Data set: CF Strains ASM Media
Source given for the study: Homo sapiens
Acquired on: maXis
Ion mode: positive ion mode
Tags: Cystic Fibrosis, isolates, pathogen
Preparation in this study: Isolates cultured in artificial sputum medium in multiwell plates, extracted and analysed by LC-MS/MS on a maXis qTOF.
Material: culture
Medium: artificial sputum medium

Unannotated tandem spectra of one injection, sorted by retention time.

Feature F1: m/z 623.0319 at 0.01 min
   Product m/z      Intensity
       351.961             14
       393.968             39
       413.975             15
       415.973             20
       455.990             24
       475.992             31
       477.991             36
       540.006             98
       558.017             35
       623.030            100

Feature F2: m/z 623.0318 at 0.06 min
   Product m/z      Intensity
       125.989             14
       393.970             25
       415.974             12
       455.988             13
       475.991             23
       477.990             33
       540.005            100
       541.010             15
       558.015             26
       623.030             86

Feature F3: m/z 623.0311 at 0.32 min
   Product m/z      Intensity
       393.970             20
       413.980             10
       415.969             10
       455.982             19
       477.988             32
       478.982             15
       540.004             76
       541.002             21
       558.013             28
       623.033            100

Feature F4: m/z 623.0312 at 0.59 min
   Product m/z      Intensity
       331.952             15
       393.971             20
       413.975             20
       455.983             29
       475.993             15
       477.988             45
       540.005             85
       541.012             11
       558.015             38
       623.033            100

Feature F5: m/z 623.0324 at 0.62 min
   Product m/z      Intensity
       393.971             21
       413.975             20
       415.974             17
       475.993             28
       477.988             36
       540.006            100
       541.009             20
       558.017             48
       559.021             18
       623.031             93

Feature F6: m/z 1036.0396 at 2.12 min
   Product m/z      Intensity
       115.034             29
       116.054             15
       370.856              9
       704.726             11
       772.674             10
       789.546              9
       915.236             10
       943.993            100
       945.011             18
       945.986             11

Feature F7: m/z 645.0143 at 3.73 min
   Product m/z      Intensity
       155.083             71
       222.977             67
       257.136             70
       342.205             71
       361.173             84
       524.930             87
       530.281             87
       541.310             68
       643.305            100
       645.008             98

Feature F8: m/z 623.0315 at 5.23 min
   Product m/z      Intensity
       289.944             13
       393.972             31
       413.977             13
       455.985             17
       475.993             20
       477.988             60
       478.990             19
       540.006             79
       558.013             37
       623.032            100

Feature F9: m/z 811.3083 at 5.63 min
   Product m/z      Intensity
       121.064              6
       208.971              7
       250.221              6
       333.985              6
       423.019              6
       425.137            100
       426.137             37
       427.138             22
       469.199              6
       488.226              7

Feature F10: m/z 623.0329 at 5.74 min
   Product m/z      Intensity
       282.280             14
       331.952             18
       393.972             37
       413.982             12
       455.987             18
       477.992             30
       540.006             78
       541.009             19
       558.016             29
       623.031            100

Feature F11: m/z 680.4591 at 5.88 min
   Product m/z      Intensity
       133.030             14
       161.097             14
       203.039             17
       216.123             16
       387.273             17
       438.185             16
       570.967             14
       641.047             15
       643.298             17
       680.468            100

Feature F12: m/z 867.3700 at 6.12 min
   Product m/z      Intensity
       122.909              8
       169.016              7
       437.258              8
       438.218              8
       439.243              7
       453.168            100
       454.173             16
       455.170             11
       593.341              7
       605.539             11

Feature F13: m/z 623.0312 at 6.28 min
   Product m/z      Intensity
       287.944             14
       393.969             19
       413.976             17
       455.986             23
       475.991             32
       477.990             48
       540.007            100
       541.010             14
       558.019             29
       623.035             83

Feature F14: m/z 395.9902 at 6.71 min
   Product m/z      Intensity
       133.063             10
       203.187              9
       207.774             10
       239.234              9
       296.295            100
       323.021             10
       323.082              9
       326.198              9
       334.004             11
       337.218             11

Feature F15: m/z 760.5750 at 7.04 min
   Product m/z      Intensity
       141.103              9
       184.073            100
       185.079             11
       244.096             12
       285.871              9
       295.291             11
       343.121             11
       354.178             11
       376.779             11
       746.417             10

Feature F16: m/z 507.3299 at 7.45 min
   Product m/z      Intensity
       136.052             18
       156.076             18
       170.957             17
       199.090             19
       243.953             17
       245.113             17
       314.268             21
       332.874             17
       461.257             17
       507.327            100

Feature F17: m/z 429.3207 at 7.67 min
   Product m/z      Intensity
       107.090              9
       182.094             11
       185.129             13
       236.201             10
       259.116             11
       350.287             11
       364.305             14
       366.323             10
       410.367             10
       429.316            100

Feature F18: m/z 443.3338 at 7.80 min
   Product m/z      Intensity
       103.095             10
       182.099              8
       184.079             10
       243.082              8
       281.092              8
       283.265             17
       341.318             14
       387.124              8
       432.143              8
       443.334            100

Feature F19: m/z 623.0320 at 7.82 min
   Product m/z      Intensity
       393.973             16
       413.979             26
       415.971             17
       455.990             24
       475.992             18
       477.992             46
       540.008            100
       541.007             24
       558.017             71
       623.034             92

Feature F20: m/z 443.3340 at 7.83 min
   Product m/z      Intensity
       118.972             16
       123.114             14
       237.149             16
       243.054             14
       264.261             13
       283.266             29
       311.136             15
       346.876             14
       367.351             13
       443.335            100

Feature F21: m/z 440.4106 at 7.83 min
   Product m/z      Intensity
       128.113             34
       133.087             43
       144.039             37
       277.935             34
       283.262            100
       284.267             36
       315.188             36
       340.319             65
       364.301             39
       440.406             95

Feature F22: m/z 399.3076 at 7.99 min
   Product m/z      Intensity
       109.101             13
       117.067             13
       117.961             13
       119.087             17
       179.046             19
       264.267             36
       270.921             13
       276.333             14
       343.233             14
       399.310            100

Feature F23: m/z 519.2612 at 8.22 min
   Product m/z      Intensity
       136.077              9
       185.135             10
       190.093             11
       251.054             20
       310.852             10
       363.346             11
       387.336              8
       400.322             11
       501.412              9
       519.258            100

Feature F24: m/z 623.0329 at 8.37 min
   Product m/z      Intensity
       331.958             26
       393.973             20
       413.976             20
       455.988             39
       475.994             30
       477.013             17
       477.989             38
       540.004            100
       558.022             33
       623.031             90

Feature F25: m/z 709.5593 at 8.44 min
   Product m/z      Intensity
       211.982             10
       222.250              9
       245.101             11
       353.266             95
       354.269             42
       378.421              9
       379.282            100
       380.286             51
       401.285              9
       565.536              9

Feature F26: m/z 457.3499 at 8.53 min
   Product m/z      Intensity
       108.088             17
       116.045             15
       135.023             14
       144.068             17
       177.130             14
       211.132             15
       221.155             14
       269.119             15
       338.186             13
       457.348            100

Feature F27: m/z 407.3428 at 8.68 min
   Product m/z      Intensity
       139.075             12
       163.020             13
       184.074             28
       184.897             12
       218.159             12
       276.131             12
       325.204             13
       347.161             12
       405.300             12
       407.342            100

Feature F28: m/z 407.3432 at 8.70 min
   Product m/z      Intensity
       124.998             26
       125.093             13
       133.044             13
       184.069             39
       185.078             30
       195.091             12
       297.234             15
       361.367             13
       405.353             13
       407.341            100

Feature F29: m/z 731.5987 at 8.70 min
   Product m/z      Intensity
        89.060              4
       137.134              4
       147.051              5
       184.073            100
       185.076              7
       271.107              4
       296.255              4
       462.062              5
       589.517             14
       591.531             12

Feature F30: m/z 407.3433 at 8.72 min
   Product m/z      Intensity
        82.063             11
       169.073              9
       182.082             15
       184.071             14
       187.003              9
       237.079              9
       255.125              9
       264.274              9
       405.193             11
       407.342            100

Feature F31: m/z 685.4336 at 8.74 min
   Product m/z      Intensity
       117.090             24
       125.102             14
       177.104             14
       184.075             15
       186.072             14
       233.177             23
       245.135             13
       261.068             13
       643.291             15
       685.434            100

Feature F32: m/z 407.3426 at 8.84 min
   Product m/z      Intensity
       121.083              8
       124.998              8
       150.088             19
       150.116              9
       184.073             40
       189.004             13
       209.155              8
       250.175             29
       266.175             12
       407.342            100

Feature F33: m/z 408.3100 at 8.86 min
   Product m/z      Intensity
       124.999             77
       136.070             46
       150.029             51
       166.098             45
       182.079             63
       184.075            100
       206.113             49
       207.030             47
       250.179             49
       264.263             60

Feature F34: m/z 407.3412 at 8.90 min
   Product m/z      Intensity
        86.095              9
        95.033              9
       184.074             24
       227.134              9
       250.183             20
       264.268             13
       266.171             11
       292.283              9
       405.297             11
       407.342            100

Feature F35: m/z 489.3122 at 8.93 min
   Product m/z      Intensity
       109.103             17
       111.082             21
       129.033             19
       157.018             16
       201.050             17
       251.040             18
       267.025             27
       281.019             16
       487.254             17
       489.314            100

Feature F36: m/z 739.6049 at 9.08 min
   Product m/z      Intensity
       120.964             35
       164.007             28
       184.073            100
       185.078             26
       381.297             79
       558.482             24
       599.503             33
       600.498             26
       682.469             24
       683.493             36

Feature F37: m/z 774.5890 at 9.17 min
   Product m/z      Intensity
       116.011             14
       151.153             13
       177.175             12
       184.071            100
       185.075             20
       265.271             13
       413.266             18
       415.100             13
       421.305             12
       774.582             29

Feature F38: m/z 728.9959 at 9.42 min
   Product m/z      Intensity
       117.088             20
       157.120             21
       184.074            100
       186.119             19
       273.186             25
       589.521             27
       590.523             14
       685.435             73
       686.438             74
       728.996             18

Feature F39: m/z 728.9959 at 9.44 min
   Product m/z      Intensity
       117.093             19
       184.073            100
       233.177             25
       291.218             15
       546.367             14
       589.522             22
       590.521             14
       685.433             57
       686.439             41
       687.439             22

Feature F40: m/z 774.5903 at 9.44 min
   Product m/z      Intensity
        94.006             12
       133.083             11
       184.071            100
       219.174             11
       233.174             11
       352.164             11
       367.156             14
       368.338             11
       633.583             15
       774.593             20

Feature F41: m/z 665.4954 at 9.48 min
   Product m/z      Intensity
       252.269             14
       264.270             24
       265.272             13
       282.276             13
       353.230             41
       495.263             22
       496.267             17
       551.332             19
       607.385             15
       665.495            100

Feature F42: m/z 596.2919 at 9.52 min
   Product m/z      Intensity
       211.054             17
       268.130             16
       310.308             28
       327.335             16
       328.338             14
       356.141             17
       371.197             14
       497.276             16
       552.518             15
       596.290            100

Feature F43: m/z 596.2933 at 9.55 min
   Product m/z      Intensity
       310.310             19
       327.327             14
       403.202             10
       441.258             11
       497.282             11
       498.270             11
       537.309             14
       593.338             12
       594.331             10
       596.292            100

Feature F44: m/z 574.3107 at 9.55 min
   Product m/z      Intensity
       116.015             20
       299.051             16
       347.135             13
       403.198             31
       404.205             17
       459.267             17
       460.270             14
       515.331             16
       516.341             12
       537.310            100

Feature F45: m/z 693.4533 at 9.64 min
   Product m/z      Intensity
       367.315             17
       437.212             25
       505.349             25
       506.351             14
       551.502             60
       552.507             48
       553.512             19
       691.451             15
       691.510             41
       693.453            100

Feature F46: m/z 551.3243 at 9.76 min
   Product m/z      Intensity
       147.114              9
       236.244              9
       264.268             42
       265.275             17
       278.292             10
       282.279             12
       296.258              9
       327.197             11
       411.402             14
       551.325            100

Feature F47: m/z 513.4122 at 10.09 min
   Product m/z      Intensity
       121.101             14
       147.125             15
       149.059             14
       256.264             22
       283.322             16
       381.816             15
       408.777             15
       439.251             14
       469.310             18
       513.412            100

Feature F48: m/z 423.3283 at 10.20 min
   Product m/z      Intensity
       156.099             11
       157.106              8
       222.019             10
       263.292              6
       289.286              7
       292.306              7
       339.231              7
       407.293             15
       421.115              7
       423.322            100

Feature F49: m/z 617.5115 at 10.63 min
   Product m/z      Intensity
       264.269             77
       270.120             53
       277.242             50
       415.978             58
       477.996             62
       501.506             56
       540.012            100
       558.026             51
       559.510             75
       568.420             61

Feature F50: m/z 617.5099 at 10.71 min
   Product m/z      Intensity
       146.026             37
       206.973             37
       224.077             43
       242.283             53
       413.959             37
       413.999             43
       477.992             40
       540.004            100
       558.019             41
       617.511             59

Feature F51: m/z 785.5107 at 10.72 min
   Product m/z      Intensity
       100.074             17
       117.067             14
       125.000             15
       179.118             14
       184.072            100
       213.048             14
       265.255             15
       617.508             14
       619.509             14
       685.608             16

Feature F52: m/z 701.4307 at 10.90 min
   Product m/z      Intensity
       184.072            100
       244.177             11
       251.821             11
       252.273             20
       264.267             36
       265.278             12
       282.276             13
       605.540             19
       698.461             15
       701.430             64

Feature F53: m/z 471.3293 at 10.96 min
   Product m/z      Intensity
       167.040             11
       167.104             11
       190.031             15
       210.060             15
       273.252             10
       299.205             13
       308.330             13
       438.709             15
       469.360             12
       471.332            100

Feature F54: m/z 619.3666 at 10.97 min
   Product m/z      Intensity
       264.267             26
       331.955             30
       351.958             30
       415.969             30
       455.984             25
       475.999             30
       477.991             58
       540.003            100
       558.021             29
       619.363             52

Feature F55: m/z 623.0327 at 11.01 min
   Product m/z      Intensity
       264.268             43
       289.941             25
       413.977             20
       415.968             23
       475.997             30
       477.991             37
       540.007            100
       558.011             52
       620.367             28
       623.029             99

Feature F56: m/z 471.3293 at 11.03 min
   Product m/z      Intensity
        95.081             11
       172.863              7
       190.031             13
       210.056              9
       307.115              7
       343.825              7
       381.797              8
       419.375              8
       426.802              8
       471.331            100

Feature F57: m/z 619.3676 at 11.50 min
   Product m/z      Intensity
       176.037             24
       249.992             21
       264.271             41
       287.942             25
       477.993             32
       540.007            100
       558.016             42
       617.401             22
       617.577             26
       619.369             70

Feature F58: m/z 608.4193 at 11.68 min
   Product m/z      Intensity
        73.066             13
       111.049             15
       223.152             15
       254.925             12
       283.276             13
       475.313             14
       525.441             14
       565.372             15
       590.367             13
       608.422            100

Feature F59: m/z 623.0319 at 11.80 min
   Product m/z      Intensity
       331.952             23
       352.949             26
       415.971             40
       476.003             29
       540.009             84
       540.095             23
       541.015             22
       558.011             39
       619.364             26
       623.033            100

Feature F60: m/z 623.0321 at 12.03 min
   Product m/z      Intensity
       353.961             36
       393.959             34
       413.985             53
       475.999             41
       477.984             47
       540.003             66
       541.007             38
       558.016             61
       620.379             40
       623.029            100

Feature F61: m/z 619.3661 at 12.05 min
   Product m/z      Intensity
       125.993             46
       331.950             33
       393.976             44
       455.981             24
       457.992             29
       475.989             33
       477.990             29
       540.007             82
       558.013             40
       619.370            100

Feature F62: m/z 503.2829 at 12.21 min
   Product m/z      Intensity
       150.065             13
       184.889             15
       245.042             14
       283.262             12
       367.130             12
       426.099             11
       457.281             25
       457.340             15
       500.523             20
       503.281            100

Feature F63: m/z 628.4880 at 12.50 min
   Product m/z      Intensity
       176.153              9
       222.980              8
       327.334              9
       374.980              8
       402.963              8
       560.502            100
       561.502             38
       562.500             12
       563.559              8
       587.184              8

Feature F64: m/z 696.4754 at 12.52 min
   Product m/z      Intensity
       157.118             11
       200.115             12
       261.170             11
       354.406             13
       386.933             10
       526.306             12
       531.119              9
       560.499            100
       561.505             37
       562.512             24

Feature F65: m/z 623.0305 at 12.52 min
   Product m/z      Intensity
       291.936             26
       413.972             34
       453.310             33
       477.985             30
       530.217             28
       540.005             89
       558.027             33
       560.495             60
       620.366             53
       623.035            100

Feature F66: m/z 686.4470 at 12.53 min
   Product m/z      Intensity
       111.118             11
       300.282             11
       323.143             13
       521.520             12
       560.498            100
       561.027             12
       561.505             29
       562.521             13
       643.425             14
       683.464             11

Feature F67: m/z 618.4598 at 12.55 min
   Product m/z      Intensity
       177.051             10
       264.266             10
       289.947             10
       353.965              9
       388.459              9
       558.023             10
       560.500            100
       561.505             23
       602.025             14
       616.588             22

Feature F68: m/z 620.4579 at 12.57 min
   Product m/z      Intensity
        80.946             26
       349.964             19
       515.320             20
       540.009             37
       542.012             19
       558.014             18
       560.503            100
       561.507             59
       594.403             16
       596.800             18

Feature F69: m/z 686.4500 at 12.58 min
   Product m/z      Intensity
       117.054             15
       117.091             12
       560.496            100
       560.555             13
       560.593             13
       561.495             38
       599.605             14
       667.659             16
       683.544             17
       684.594             16

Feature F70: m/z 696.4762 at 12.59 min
   Product m/z      Intensity
       116.895             11
       151.161             12
       303.217             11
       560.502            100
       561.507             28
       562.509             12
       640.047              9
       668.062             10
       693.448              9
       694.644             12

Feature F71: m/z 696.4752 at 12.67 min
   Product m/z      Intensity
       293.302             19
       306.288             11
       339.189             10
       525.408             11
       560.500            100
       561.505             29
       562.521             13
       577.529             13
       693.459             14
       694.646             24

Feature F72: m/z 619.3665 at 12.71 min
   Product m/z      Intensity
       128.893             35
       133.100             34
       331.104             49
       355.328             35
       474.308             42
       475.995             68
       540.017             76
       558.017             40
       560.499             37
       619.364            100

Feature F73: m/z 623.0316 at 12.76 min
   Product m/z      Intensity
        93.068             27
       264.266             56
       455.986             40
       475.999             31
       477.984             33
       537.407             27
       540.007            100
       619.365             34
       620.366             72
       623.032             95

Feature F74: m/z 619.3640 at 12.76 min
   Product m/z      Intensity
       311.003             22
       374.972             21
       393.972             22
       455.982             30
       477.997             40
       540.011             53
       558.008             28
       573.376             34
       586.611             22
       619.370            100

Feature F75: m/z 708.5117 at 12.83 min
   Product m/z      Intensity
        90.976             13
       115.069             13
       117.091             15
       551.326             46
       552.341             23
       607.392            100
       608.387             29
       640.487             16
       663.451             94
       664.462             28

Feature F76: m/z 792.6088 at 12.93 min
   Product m/z      Intensity
       124.085             15
       125.072             17
       125.086             22
       126.078             15
       130.100             39
       130.157            100
       131.164             29
       132.101             28
       552.332             27
       607.391             15

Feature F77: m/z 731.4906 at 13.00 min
   Product m/z      Intensity
        87.047              9
       184.072             11
       185.075              9
       670.611              8
       685.432              9
       686.440            100
       687.444             94
       688.444             34
       689.440             15
       691.475              8

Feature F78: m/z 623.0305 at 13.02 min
   Product m/z      Intensity
       264.266             81
       455.983             39
       475.979             33
       477.993             35
       485.472             28
       540.008            100
       558.019             56
       619.365             36
       620.365             44
       623.036             87

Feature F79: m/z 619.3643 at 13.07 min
   Product m/z      Intensity
       264.270             95
       331.951             38
       415.973             40
       475.997             65
       477.993             44
       540.008            100
       558.014             59
       573.346             50
       616.593             49
       619.367             83

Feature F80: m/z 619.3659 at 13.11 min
   Product m/z      Intensity
       264.267            100
       413.976             33
       475.989             41
       540.010             87
       558.019             54
       559.003             43
       573.363             48
       616.578             42
       617.617             33
       619.366             83

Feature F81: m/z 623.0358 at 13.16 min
   Product m/z      Intensity
       216.919             28
       264.268            100
       265.268             36
       289.939             29
       415.966             32
       540.009             54
       558.021             35
       620.363             42
       621.374             42
       623.032             68

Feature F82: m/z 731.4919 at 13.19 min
   Product m/z      Intensity
       184.072            100
       226.948             11
       589.523              9
       591.524              9
       686.436             29
       686.539             11
       687.446             25
       688.443             11
       727.548             11
       728.469              9

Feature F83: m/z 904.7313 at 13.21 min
   Product m/z      Intensity
       124.087             17
       126.000              7
       157.135              7
       158.958              7
       213.164              9
       226.951             16
       242.283             20
       247.167            100
       440.243              8
       663.452             10

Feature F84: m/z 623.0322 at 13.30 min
   Product m/z      Intensity
       264.265             21
       393.968             26
       413.980             31
       415.971             24
       455.989             32
       477.989             24
       540.007            100
       541.005             21
       558.017             24
       623.033             87

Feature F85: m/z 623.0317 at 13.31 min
   Product m/z      Intensity
       264.266             27
       393.970             23
       413.974             19
       455.985             21
       475.994             20
       477.994             25
       478.994             18
       540.006            100
       558.017             28
       623.030             86

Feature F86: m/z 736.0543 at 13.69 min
   Product m/z      Intensity
       115.034             18
       227.131              7
       387.085              7
       407.922              6
       562.798              8
       578.315              6
       644.011            100
       645.012             12
       646.036              8
       657.406              8

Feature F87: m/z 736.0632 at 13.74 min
   Product m/z      Intensity
       115.034             14
       460.217             16
       560.513             16
       583.542             15
       590.322             16
       592.791             15
       622.022             17
       623.055             14
       644.004            100
       645.012             45
